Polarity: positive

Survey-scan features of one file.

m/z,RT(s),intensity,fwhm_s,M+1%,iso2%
615.508,1063,2.1e2,11,-,-
465.401,1063,2.1e2,11,-,-
410.343,1063,2.0e2,21,-,-
479.420,1063,1.9e2,4,-,-
572.459,1063,2.5e2,6,-,-
475.388,1063,2.4e2,17,-,-
580.558,1063,2.3e2,4,57,-
534.477,1063,2.0e2,22,-,-
451.387,1063,2.0e2,34,-,-
407.327,1063,1.9e2,44,-,-
598.513,1063,1.8e2,5,-,-
510.480,1063,1.7e2,15,-,-
612.521,1063,1.7e2,6,-,-
613.513,1063,1.7e2,12,-,-
437.373,1063,1.7e2,28,-,-
535.477,1064,2.3e2,19,-,-
508.463,1064,2.1e2,3,-,-
583.474,1064,2.0e2,16,-,-
603.521,1064,1.8e2,8,-,-
481.427,1064,1.8e2,5,-,-
648.621,1064,1.7e2,5,-,-
454.378,1064,2.5e2,28,-,-
550.506,1064,2.2e2,10,-,-
585.485,1064,2.2e2,36,-,-
594.573,1064,2.2e2,3,53,-
543.443,1064,2.1e2,69,-,-
557.459,1064,2.1e2,5,-,-
575.497,1064,1.8e2,5,-,-
396.332,1064,1.7e2,8,-,-
489.399,1065,2.3e2,5,-,-
461.372,1065,2.3e2,61,-,-
473.373,1065,2.1e2,4,-,-
537.493,1065,2.0e2,20,-,-
632.581,1065,2.0e2,11,-,-
599.502,1065,1.9e2,13,-,-
507.447,1065,2.4e2,112,-,-
562.513,1065,2.4e2,3,-,-
563.495,1065,2.3e2,9,-,-
545.460,1065,2.3e2,47,-,-
491.418,1065,2.2e2,39,-,-
578.543,1065,2.2e2,4,-,-
477.403,1065,2.1e2,44,-,-
607.539,1065,2.1e2,5,-,-
590.541,1065,2.0e2,10,-,-
587.490,1065,1.9e2,8,-,-
498.395,1065,1.9e2,30,-,-
552.523,1066,2.5e2,5,-,-
573.473,1066,2.5e2,9,-,-
509.461,1066,2.2e2,5,-,-
594.580,1066,2.0e2,10,-,-
520.461,1066,2.0e2,14,-,-
487.384,1066,2.0e2,9,-,-
556.445,1066,1.8e2,12,-,-
501.402,1066,1.7e2,68,-,-
459.349,1066,1.7e2,8,-,-
533.462,1066,2.5e2,30,-,-
519.445,1066,2.5e2,30,-,-
503.414,1066,2.4e2,8,-,-
493.433,1066,2.3e2,11,-,-
523.480,1066,2.2e2,11,-,-
620.589,1066,2.2e2,8,-,-
549.493,1066,2.1e2,8,-,-
527.425,1066,1.9e2,43,-,-
494.445,1066,1.7e2,4,-,-
531.438,1067,2.8e2,14,-,-
505.432,1067,2.3e2,23,-,-
570.460,1067,2.2e2,5,-,-
517.427,1067,2.1e2,3,-,-
495.445,1067,1.9e2,26,-,-
560.491,1067,1.8e2,4,-,-
447.351,1067,1.8e2,9,-,-
486.814,1067,7.2e2,5,31,-
527.840,1067,4.6e2,5,35,17
421.343,1067,1.8e2,30,-,-
490.808,1069,1.9e3,2,30,-
306.870,1069,1.1e3,2,-,-
340.866,1069,8.1e2,3,-,-
450.784,1069,2.1e2,2,-,-
445.791,1069,1.8e2,7,-,-
264.841,1069,8.3e2,2,-,-
336.867,1069,8.0e2,2,-,-
102.506,1069,7.7e2,2,-,-
338.867,1069,7.7e2,2,-,-
103.506,1069,5.3e2,2,-,-
192.976,1069,4.9e2,2,-,-
152.951,1069,3.8e2,2,-,-
107.961,1069,3.6e2,2,-,-
104.506,1069,3.6e2,2,-,-
194.976,1069,3.5e2,2,-,-
171.984,1069,3.3e2,2,-,-
109.960,1069,2.7e2,2,-,-
132.957,1069,1.7e2,2,-,-
111.016,1070,7.2e2,3,-,-
143.917,1070,6.5e2,3,-,-
293.846,1070,6.3e2,3,-,-
145.919,1070,2.5e2,2,-,-
142.925,1070,1.7e2,3,-,-
184.948,1070,3.6e2,3,-,-
172.953,1071,6.3e2,4,-,-
141.920,1071,4.1e2,5,-,-
